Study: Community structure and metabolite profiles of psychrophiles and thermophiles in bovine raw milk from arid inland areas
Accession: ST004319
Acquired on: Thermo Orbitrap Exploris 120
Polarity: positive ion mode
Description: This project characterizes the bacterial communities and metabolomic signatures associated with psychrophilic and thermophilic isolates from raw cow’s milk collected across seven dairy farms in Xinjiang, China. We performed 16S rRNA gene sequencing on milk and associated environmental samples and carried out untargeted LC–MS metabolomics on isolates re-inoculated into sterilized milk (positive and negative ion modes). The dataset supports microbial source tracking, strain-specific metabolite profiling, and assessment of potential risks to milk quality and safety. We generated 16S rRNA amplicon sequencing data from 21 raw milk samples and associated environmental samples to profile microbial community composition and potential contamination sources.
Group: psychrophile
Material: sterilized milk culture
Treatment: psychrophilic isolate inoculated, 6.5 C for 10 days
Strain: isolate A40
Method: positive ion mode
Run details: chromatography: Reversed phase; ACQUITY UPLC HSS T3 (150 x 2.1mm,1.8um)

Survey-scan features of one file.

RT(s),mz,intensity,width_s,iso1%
315,374.364,1.9e5,3,27
315,496.341,6.2e4,6,-
315,117.960,4.9e4,2,-
315,279.178,3.4e5,2,15
315,263.684,5.4e4,3,-
315,149.988,3.8e4,15,-
316,331.191,9.0e4,3,-
316,393.241,4.3e4,9,-
316,583.559,1.5e5,2,-
316,542.675,7.1e4,2,-
316,759.223,5.2e4,1,-
316,135.081,4.3e4,2,-
316,310.272,2.9e5,2,24
316,200.238,2.2e5,3,-
316,172.170,1.3e5,3,-
316,163.076,9.0e4,5,-
316,155.975,7.1e4,6,-
316,354.298,1.1e5,3,-
316,310.114,9.9e4,15,-
316,847.700,9.3e4,4,-
316,315.431,9.2e4,4,-
316,178.991,8.6e4,34,-
316,245.261,8.0e4,2,-
316,605.542,5.9e4,1,-
316,110.519,5.6e4,10,-
316,104.107,3.8e4,3,-
317,261.110,3.5e5,3,-
317,113.017,1.5e5,4,-
317,303.273,8.5e4,4,-
317,430.988,6.4e4,3,-
317,258.243,1.3e5,3,-
317,158.986,7.0e4,4,-
317,167.013,6.5e4,3,-
317,225.197,5.8e4,2,-
317,122.964,4.8e4,3,-
317,787.606,4.4e4,4,-
317,119.014,2.0e5,67,-
317,562.202,8.2e4,3,-
317,162.968,5.0e4,8,-
318,540.220,1.9e5,3,-
318,213.114,6.2e4,2,-
318,392.288,5.9e4,2,-
318,213.147,9.6e4,5,-
318,574.360,7.2e4,3,-
318,140.996,4.4e4,1,-
318,313.274,4.8e4,1,-
318,394.135,4.3e4,2,-
319,352.124,6.1e4,2,-
319,801.686,5.4e4,2,-
319,207.175,1.5e5,32,-
319,315.632,9.1e4,3,-
319,583.559,1.9e5,2,-
319,605.542,1.5e5,2,-
319,167.107,1.4e5,3,-
319,332.297,1.3e5,7,-
320,100.513,8.4e4,3,-
320,270.280,8.4e4,3,-
320,323.744,7.6e4,7,-
320,394.288,6.2e4,5,-
320,149.988,5.5e4,6,-
320,267.061,5.4e4,2,-
320,323.493,1.6e5,4,-
320,133.101,8.0e4,5,-
320,525.901,6.1e4,6,-
320,274.093,5.6e4,9,-
320,155.994,4.0e4,4,-
320,258.280,2.8e5,3,-
320,112.520,1.0e5,8,-
320,330.250,1.0e5,2,-
320,331.917,9.8e4,29,-
320,105.070,5.2e4,4,-
321,130.522,1.3e5,11,-
321,242.285,1.0e5,4,-
321,182.588,9.1e4,3,-
321,225.132,6.1e4,21,-
321,158.986,6.0e4,3,-
321,350.936,2.3e5,5,51
321,267.196,1.7e5,3,-
321,354.933,1.5e5,11,-
321,130.533,1.1e5,4,-
321,184.486,8.4e4,8,-
321,200.147,7.9e4,3,-
321,651.209,7.2e4,2,-
321,607.984,6.1e4,3,-
321,152.995,5.7e4,7,-
321,151.148,5.4e4,3,-
321,230.248,1.6e5,4,-
321,266.152,1.0e5,4,-
321,496.341,7.9e4,11,-
321,223.170,7.6e4,4,-
321,165.983,6.1e4,1,-
321,167.013,4.4e4,17,-
322,260.004,1.9e5,2,-
322,301.031,7.4e4,2,-
322,376.343,6.1e4,2,-
322,263.163,5.9e4,1,-
322,119.086,5.4e4,3,-
322,129.091,4.1e4,2,-
322,273.254,1.9e5,4,-
322,384.275,1.4e5,4,71
